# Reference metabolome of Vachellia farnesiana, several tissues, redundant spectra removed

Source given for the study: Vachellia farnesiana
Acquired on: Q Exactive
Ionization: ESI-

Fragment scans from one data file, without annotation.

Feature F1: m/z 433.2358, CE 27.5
mz,intensity
433.2352,113
279.2326,17
171.0056,27
153.9984,18
152.9949,999
150.9794,18
96.9684,60
78.9578,709

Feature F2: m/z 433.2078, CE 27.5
mz,intensity
301.0335,60
300.0271,197
272.0279,11
271.0248,107
255.0297,52
243.0294,22
191.0551,11
155.1065,14
153.0911,10
151.0027,13
119.0339,13
113.0233,13
101.0230,32
89.0231,27
85.0282,23
83.0126,10
73.0283,12
71.0125,36
60.0159,14
59.0125,999

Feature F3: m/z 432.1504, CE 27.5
mz,intensity
432.1511,80
293.0879,22
211.0970,11
191.0551,10
180.0654,17
149.0597,12
149.0448,27
139.0584,31
138.0550,999
131.0342,19
125.0236,21
123.0805,15
123.0315,98
113.0234,12
101.0233,27
89.0232,69
85.0283,12
71.0125,53
59.0125,58
57.0331,10

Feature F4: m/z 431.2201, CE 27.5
mz,intensity
431.2195,108
277.2175,13
171.0055,29
153.9985,15
152.9949,999
150.9796,16
96.9684,62
96.9590,38
78.9578,719
59.0125,29

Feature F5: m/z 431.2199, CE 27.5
mz,intensity
431.2201,41
171.0056,48
153.9980,14
152.9949,999
150.9793,18
96.9684,65
78.9577,548

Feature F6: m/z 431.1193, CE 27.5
mz,intensity
329.0884,14
161.0448,37
126.0264,19
125.0233,999
113.0233,28
101.0231,127
100.0472,15
99.0440,454
99.0074,12
97.0283,173
95.0128,17
85.0283,26
81.0333,14
73.0280,21
71.0125,52
69.0332,38
59.0125,116
58.0367,18
57.0332,799

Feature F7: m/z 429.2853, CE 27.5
mz,intensity
296.2322,13
295.2284,118
152.9949,11
91.0391,21
60.0160,10
59.0125,999

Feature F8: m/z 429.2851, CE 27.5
mz,intensity
296.2323,13
296.1522,10
295.2284,78
136.0359,10
131.1451,10
91.0392,16
85.0626,10
71.0127,15
61.0770,12
59.0125,999

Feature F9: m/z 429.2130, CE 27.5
mz,intensity
429.2122,12
388.2066,13
387.2020,103
369.1932,71
369.1541,16
267.1237,28
225.1499,22
223.1335,53
187.1124,15
179.0549,16
163.0392,197
161.0448,33
143.0343,13
119.0492,281
119.0353,41
113.0233,82
101.0233,93
99.0078,12
95.0128,14
89.0232,110
87.0076,15
85.0282,56
83.0126,16
73.0282,45
71.0125,143
59.0125,999
57.0332,12
55.0175,11

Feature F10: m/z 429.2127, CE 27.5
mz,intensity
429.2155,16
369.1523,19
350.1965,69
309.1345,10
306.2078,11
267.1239,60
223.1335,62
187.1121,12
180.0662,73
179.0551,36
163.0393,12
161.0965,12
161.0443,22
143.0343,14
137.0964,23
119.0484,19
119.0339,64
113.0234,50
101.0232,74
96.9588,113
89.0232,167
87.0077,11
85.0282,28
73.0283,11
71.0125,119
60.0158,12
59.0125,999

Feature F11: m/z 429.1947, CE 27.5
mz,intensity
429.1950,47
172.9539,59
132.9223,10
116.9275,63
116.9196,55
115.9196,999
100.9324,27
99.9245,50
69.9964,12

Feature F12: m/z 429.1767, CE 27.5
mz,intensity
429.1774,92
370.1589,35
369.1548,339
339.1445,65
309.1342,75
291.1241,49
268.1279,28
267.1237,393
249.1131,37
229.1232,62
224.1366,45
223.1335,671
207.1019,20
205.1223,63
203.1068,41
189.0916,67
187.1122,159
185.1334,29
161.1328,44
161.0962,117
161.0450,21
135.0440,40
119.0340,30
113.0233,58
107.0491,56
101.0232,103
97.0648,23
96.9590,37
89.0232,85
87.0075,81
85.0282,52
83.0126,20
73.0282,36
71.0125,143
59.0125,999
57.0332,30

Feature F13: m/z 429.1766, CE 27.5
mz,intensity
369.1548,113
339.1443,70
309.1352,66
267.1236,363
229.1230,46
225.1123,27
224.1362,41
223.1560,27
223.1336,563
207.1391,49
205.1227,40
191.0553,65
189.0915,43
187.1121,95
180.0656,38
173.0444,55
161.1327,43
161.0961,63
161.0446,32
135.0444,65
133.0283,30
119.0341,47
113.0234,126
101.0232,164
96.9591,69
95.0126,26
93.0333,48
89.0231,111
87.0074,77
85.0283,81
83.0125,120
73.0281,112
71.0125,277
69.0333,31
59.0125,999
57.0332,33

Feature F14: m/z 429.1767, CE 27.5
mz,intensity
429.1710,72
387.2028,59
370.1602,20
369.1549,207
339.1449,47
309.1332,48
291.1235,40
268.1264,29
267.1237,313
249.1126,39
229.1232,39
224.1373,23
223.1334,431
205.1226,47
203.1076,21
191.0560,21
189.0915,42
187.1121,119
161.1326,39
161.0962,61
161.0445,38
135.0445,36
121.0647,47
119.0338,36
113.0233,56
107.0492,24
101.0232,116
96.9590,31
89.0232,91
87.0076,52
85.0282,48
83.0126,24
73.0281,54
72.9919,16
71.0126,160
59.0125,999

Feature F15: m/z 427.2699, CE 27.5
mz,intensity
293.2113,59
172.8994,10
60.0160,11
59.0125,999

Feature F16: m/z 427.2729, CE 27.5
mz,intensity
427.2724,305
343.0773,170
341.3233,178
309.2079,361
291.1975,286
290.9702,215
235.9978,190
209.9208,174
197.1181,355
171.1021,226
96.9587,205
85.0284,154
59.0124,999

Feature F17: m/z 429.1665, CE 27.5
mz,intensity
429.1631,115
387.1543,28
370.1487,95
369.1455,999
341.1466,19
337.1194,129
323.1038,16
309.1242,82
305.0937,21
279.1137,14
277.0978,33
249.1022,31
235.0857,18
234.0768,109
225.1493,17
222.0766,185
216.0659,14
202.0504,29
194.0818,14
191.0549,17
190.0502,179
180.0660,76
163.0391,14
162.0558,22
158.0240,35
152.0710,14
146.0603,16
135.0634,24
134.0602,550
132.0446,36
131.0366,18
122.0601,33
119.0490,20
106.0651,52
71.0125,19
59.0125,419

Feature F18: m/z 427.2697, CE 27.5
mz,intensity
293.2127,35
290.9702,11
275.2011,65
244.9550,10
236.1710,10
235.1700,39
203.8821,10
155.9485,10
96.9588,13
90.9323,12
89.9246,11
61.9870,14
60.0158,11
59.0125,999

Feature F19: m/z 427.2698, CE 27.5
mz,intensity
367.1569,27
344.8440,12
311.2240,13
293.2123,96
275.2015,13
138.9189,10
91.0386,23
90.9325,13
68.9626,10
61.9869,12
60.0160,10
59.0125,999

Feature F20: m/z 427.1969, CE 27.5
mz,intensity
223.1344,18
205.1228,65
190.0991,46
189.1281,39
187.1119,35
182.1255,12
181.1227,229
171.0808,10
165.0919,16
163.1120,112
161.0446,13
113.0234,41
111.0807,14
101.0232,78
99.0077,10
89.0234,22
87.0076,13
85.0282,45
83.0126,29
73.0282,83
71.0125,134
69.0333,17
60.0158,11
59.0125,999
57.0332,29

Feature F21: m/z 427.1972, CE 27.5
mz,intensity
367.1775,13
267.0725,13
223.1333,63
209.1177,24
205.1228,70
204.1163,11
190.0993,45
189.1277,35
187.1125,31
182.1263,15
181.1225,218
179.1068,48
171.0809,10
165.0915,14
163.1119,104
161.0964,13
161.0449,16
153.0914,20
151.1121,20
119.0339,14
113.0233,56
107.0490,10
101.0233,91
99.0077,17
96.9588,21
95.0127,10
89.0232,36
87.0076,22
85.0282,46
83.0126,31
73.0282,90
71.0126,148
70.9818,10
69.0333,16
59.0125,999
57.0333,25

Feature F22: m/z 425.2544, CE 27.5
mz,intensity
365.1407,11
310.2106,36
309.2068,340
307.1925,10
291.1971,69
289.1798,12
139.1124,13
133.0136,20
115.0027,31
92.9270,11
90.9324,15
72.9918,18
71.0125,114
60.0157,10
59.0125,999

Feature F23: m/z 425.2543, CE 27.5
mz,intensity
365.1395,16
363.7167,12
328.8495,14
328.0472,14
327.0755,32
309.2065,30
291.1965,38
267.0567,15
130.9944,11
106.9272,17
92.9269,14
90.9323,58
89.9248,23
71.0126,18
61.9868,22
60.0162,14
59.0125,999

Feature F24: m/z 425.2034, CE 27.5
mz,intensity
245.0823,26
225.1129,11
221.1181,14
201.0916,13
193.0512,11
191.0546,36
183.0806,10
175.1122,15
173.0447,15
163.0395,64
157.1020,15
137.0235,13
135.0446,19
128.0345,16
119.0490,57
113.0236,24
109.0645,10
109.0284,10
101.0234,28
99.0441,10
96.9589,363
93.0332,16
89.0231,39
85.0284,26
83.0127,14
79.9558,15
78.9577,12
73.0282,10
72.9919,10
71.0125,47
60.0158,13
59.0125,999

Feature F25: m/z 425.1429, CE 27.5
mz,intensity
365.1819,41
279.2507,31
276.8947,26
260.0014,28
232.0089,31
221.1176,174
191.0556,155
179.1071,31
163.0755,250
155.0617,24
151.0759,224
144.0293,999
136.0520,115
113.0232,37
109.0646,163
109.0579,25
101.0232,75
100.0394,62
100.0028,794
96.9590,107
96.0080,27
93.0335,35
90.1062,28
89.9437,27
85.0281,76
73.0281,56
72.0078,265
71.0126,132
59.0125,415
57.0333,63

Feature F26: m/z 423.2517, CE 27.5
mz,intensity
423.2518,164
256.2359,81
255.2327,999
185.0212,24
167.0106,112
110.9842,99
78.9577,116

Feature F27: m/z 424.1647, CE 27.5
mz,intensity
424.1644,757
345.2109,103
344.2076,999
326.1974,71
301.2224,14
300.2180,138
287.0956,18
254.2129,20
216.1677,43
215.1646,550
197.1540,37
191.0559,12
181.0499,13
169.1592,26
156.1385,30
146.0449,116
137.0231,21
129.0378,19
128.0342,766
113.0960,21
102.0548,562
100.0755,20
99.0805,31
97.0646,15
96.9589,825
93.0331,17
85.0284,12
84.0441,69
79.9561,14
74.0235,11
59.0126,48

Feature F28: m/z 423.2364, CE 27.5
mz,intensity
423.2373,34
407.2043,19
364.2074,37
363.2058,204
345.2042,32
342.2355,118
341.2330,999
309.1314,31
294.1076,22
279.1231,52
265.1409,21
264.0976,255
261.1129,68
259.0949,18
247.1313,29
243.1595,66
233.1157,88
232.1073,38
226.1517,21
225.1485,177
215.1051,82
211.1337,43
193.1225,144
193.0839,258
171.1018,241
125.0957,22
99.9245,24
99.0440,23
97.0647,176
97.0282,106
96.9590,26
95.0490,48
84.0203,105
83.0488,18
69.0331,39
59.0125,154

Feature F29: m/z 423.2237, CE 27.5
mz,intensity
191.0555,23
135.0445,10
101.0233,12
96.9588,63
93.0335,13
78.9578,13
73.0283,12
71.0126,13
69.9303,22
60.0159,13
59.0125,999

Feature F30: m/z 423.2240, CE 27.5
mz,intensity
191.0556,16
173.0450,10
135.0441,18
118.9799,11
101.0234,17
96.9588,33
87.0073,10
85.0283,14
79.9562,10
73.0282,13
71.0127,17
60.0159,15
59.0125,999

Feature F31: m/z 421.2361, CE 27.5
mz,intensity
275.1058,102
196.2066,99
122.0316,316
121.0285,999
96.0617,83
59.0125,316
57.0188,92

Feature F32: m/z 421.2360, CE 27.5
mz,intensity
403.2496,544
349.2009,360
331.1897,472
297.0254,234
270.0031,288
247.0229,262
122.0323,271
121.0286,521
110.9842,475
93.9983,211
89.0232,427
88.9869,999
78.9578,479
59.0125,452
53.9715,210

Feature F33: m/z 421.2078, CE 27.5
mz,intensity
421.2131,29
378.1847,96
377.1813,999
361.1497,48
359.1702,33
241.0017,27
215.1283,65
197.1172,15
119.0338,14
113.0234,47
101.0232,123
99.0076,13
96.9588,47
95.0126,12
89.0232,40
87.0075,11
85.0646,31
85.0282,65
83.0125,39
73.0281,46
72.9920,12
71.0125,171
59.0125,869
57.0332,21
55.0175,15

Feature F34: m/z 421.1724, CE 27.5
mz,intensity
421.1663,16
378.1841,65
377.1813,654
362.1546,14
361.1500,68
359.1723,22
277.1224,46
241.0025,31
215.1277,52
197.1174,13
191.0559,13
146.0815,31
119.0338,17
113.0231,30
101.0231,95
99.0078,10
96.9587,55
89.0231,34
85.0648,21
85.0282,37
83.0126,29
73.0282,61
72.9920,10
71.0488,10
71.0125,117
60.0158,10
59.0125,999
57.0333,19

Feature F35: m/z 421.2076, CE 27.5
mz,intensity
421.2088,69
378.1849,104
377.1815,999
361.1515,14
359.1710,19
304.0618,16
272.0876,11
259.1187,32
215.1287,57
197.1189,11
191.0553,129
173.0449,17
143.1068,20
143.0446,17
128.0346,12
119.0339,17
113.0230,63
101.0232,140
99.0552,11
99.0075,18
96.9588,40
93.0332,20
89.0231,59
87.0078,17
85.0282,96
83.0126,23
74.0236,11
73.0282,42
72.9917,15
71.0125,309
59.0125,420
57.0332,18
55.0175,17

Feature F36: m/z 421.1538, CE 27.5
mz,intensity
421.1537,281
96.9589,999
79.9559,16
71.0126,12
59.0125,32

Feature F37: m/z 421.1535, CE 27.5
mz,intensity
421.1539,353
99.0439,11
96.9589,999
79.9561,18
59.0125,30

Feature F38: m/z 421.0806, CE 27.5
mz,intensity
421.0808,999
355.9073,11
299.0433,76
225.0276,18
225.0070,161
223.0613,19
185.0811,15
167.0000,11
164.9855,116
157.1859,10
152.9854,60
148.9906,61
136.9899,11
134.9745,51
125.0232,34
122.9745,29
121.0285,109
113.0234,16
106.9795,50
101.0230,40
99.0074,12
97.0283,17
96.9585,28
94.9796,179
87.0073,30
85.0281,42
81.0334,17
80.9639,685
79.9560,92
78.9847,58
71.0124,98
59.0126,69
57.0332,8

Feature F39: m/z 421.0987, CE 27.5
mz,intensity
421.0979,76
404.0977,34
387.0934,135
377.1808,59
371.0983,84
267.0722,358
249.0614,372
215.1281,69
191.0550,40
171.0288,105
154.0230,57
153.0184,999
137.0233,262
135.0075,33
129.0181,31
121.0283,80
113.0233,347
109.0284,773
108.0206,146
101.0232,100
99.0077,105
96.9589,162
95.0126,89
93.0333,181
89.0231,131
87.0075,128
85.0282,297
83.0125,33
81.0333,178
75.0075,157
73.0281,72
72.9919,78
71.0125,387
69.0331,52
59.0125,532
57.0331,43

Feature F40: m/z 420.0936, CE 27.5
mz,intensity
420.0935,620
377.1814,198
297.0622,10
215.1284,14
191.0553,10
186.0550,26
163.0391,20
154.0213,13
153.0184,354
152.0105,579
151.0387,23
141.0547,11
123.0440,24
123.0072,11
122.0236,86
121.0283,18
113.0232,22
109.0286,266
108.0205,999
101.0229,27
97.0645,12
96.9590,32
95.0128,15
93.0332,14
85.0283,29
81.0334,15
73.0282,37
71.0125,31
69.0333,11
59.0125,65
